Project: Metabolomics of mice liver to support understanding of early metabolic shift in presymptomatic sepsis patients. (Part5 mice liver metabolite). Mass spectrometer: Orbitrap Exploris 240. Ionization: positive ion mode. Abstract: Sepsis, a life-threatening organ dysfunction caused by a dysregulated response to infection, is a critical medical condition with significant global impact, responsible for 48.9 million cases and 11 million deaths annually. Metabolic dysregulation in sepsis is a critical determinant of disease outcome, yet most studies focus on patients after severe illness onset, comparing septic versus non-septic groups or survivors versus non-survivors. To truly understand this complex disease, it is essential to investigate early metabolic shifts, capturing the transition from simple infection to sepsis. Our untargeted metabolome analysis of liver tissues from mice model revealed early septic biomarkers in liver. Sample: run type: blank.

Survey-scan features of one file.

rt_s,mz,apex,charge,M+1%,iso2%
485,432.238,7.5e5,1,27,-
485,249.206,1.6e6,1,14,-
486,254.211,4.3e5,-,-,-
487,230.248,5.3e6,1,15,-
487,214.253,4.7e5,-,-,-
487,381.298,4.2e5,-,-,-
488,287.269,9.1e6,1,18,2
488,231.159,3.2e6,1,13,-
488,171.102,1.8e6,-,-,-
488,129.055,7.9e5,-,-,-
488,189.112,7.5e5,-,-,-
489,288.290,4.0e6,1,19,-
489,227.164,1.9e6,1,17,-
489,209.154,1.6e6,1,14,-
489,249.146,8.3e5,-,-,-
489,706.328,4.9e5,-,-,-
489,253.180,4.3e5,-,-,-
489,101.096,5.8e6,-,-,-
489,256.227,2.7e6,1,16,-
489,278.209,1.2e6,1,16,-
489,221.117,1.2e6,-,-,-
489,277.180,9.8e5,1,18,-
489,310.235,7.4e5,-,-,-
490,272.258,3.4e6,1,16,-
490,290.269,1.9e6,1,17,-
490,87.080,2.6e7,-,-,-
490,172.170,2.5e6,1,9,-
491,101.096,5.9e6,-,-,-
493,279.102,1.4e7,1,20,2
493,251.070,3.3e6,1,19,-
493,347.125,1.4e6,1,22,-
493,311.128,5.8e5,-,-,-
494,230.248,5.2e5,-,-,-
494,177.055,7.3e5,-,-,-
494,163.039,4.5e5,-,-,-
495,69.070,1.2e6,-,-,-
496,325.143,6.0e6,1,23,-
496,601.375,1.6e6,1,28,-
496,111.117,9.5e5,-,-,-
496,239.162,9.2e5,-,-,-
496,304.300,8.0e5,-,-,-
496,263.081,5.2e5,-,-,-
496,223.064,2.2e6,-,-,-
496,535.335,1.8e6,2,55,-
496,557.348,1.8e6,2,63,-
496,491.811,8.9e5,-,-,-
496,229.143,5.0e5,-,-,-
497,288.290,1.5e6,1,19,-
497,469.296,1.2e6,2,56,-
497,297.082,9.7e5,-,-,-
497,430.888,5.6e5,-,-,-
497,432.885,4.4e5,-,-,-
498,268.227,7.5e5,1,19,-
498,744.453,5.6e5,-,-,-
498,656.401,4.3e5,1,46,-
499,325.201,5.5e5,-,-,-
499,689.427,5.1e5,2,67,-
500,645.401,1.4e6,2,70,-
500,667.414,9.5e5,2,69,-
500,185.154,4.6e5,-,-,-
500,579.361,3.2e6,2,59,-
500,601.374,2.6e6,2,67,-
500,623.388,2.1e6,2,66,-
500,209.190,9.2e5,-,-,-
500,249.183,8.6e5,-,-,-
501,101.096,5.7e6,-,-,-
501,535.335,3.5e6,2,66,-
501,557.348,3.4e6,2,65,-
501,191.179,8.5e5,-,-,-
501,310.201,6.5e5,-,-,-
501,135.117,4.2e5,-,-,-
502,513.322,3.8e6,2,56,-
502,491.309,3.6e6,2,56,-
502,469.296,2.8e6,2,54,-
502,327.078,2.7e6,1,20,-
502,294.206,1.3e6,-,-,-
502,288.253,7.5e5,-,-,-
502,920.558,5.5e5,1,51,-
502,221.117,5.1e5,-,-,-
502,447.283,2.4e6,2,43,-
502,788.479,1.8e6,1,38,-
502,425.270,1.4e6,2,51,-
502,832.505,1.3e6,1,51,-
502,876.531,9.5e5,1,39,-
502,403.257,7.5e5,2,33,-
503,87.080,2.6e7,-,-,-
503,700.427,2.3e6,1,39,12
503,744.453,2.2e6,1,40,10
503,656.401,2.2e6,1,40,9
503,612.374,1.7e6,1,37,-
503,231.159,1.5e6,1,14,-
503,175.096,7.7e5,-,-,-
503,682.290,5.4e5,1,34,-
503,211.169,4.8e5,-,-,-
504,568.348,1.2e6,1,35,-
504,524.322,9.8e5,1,30,-
504,480.296,5.9e5,-,-,-
504,87.080,2.5e7,-,-,-
504,309.206,1.8e6,1,16,-
505,345.275,2.8e6,1,19,-
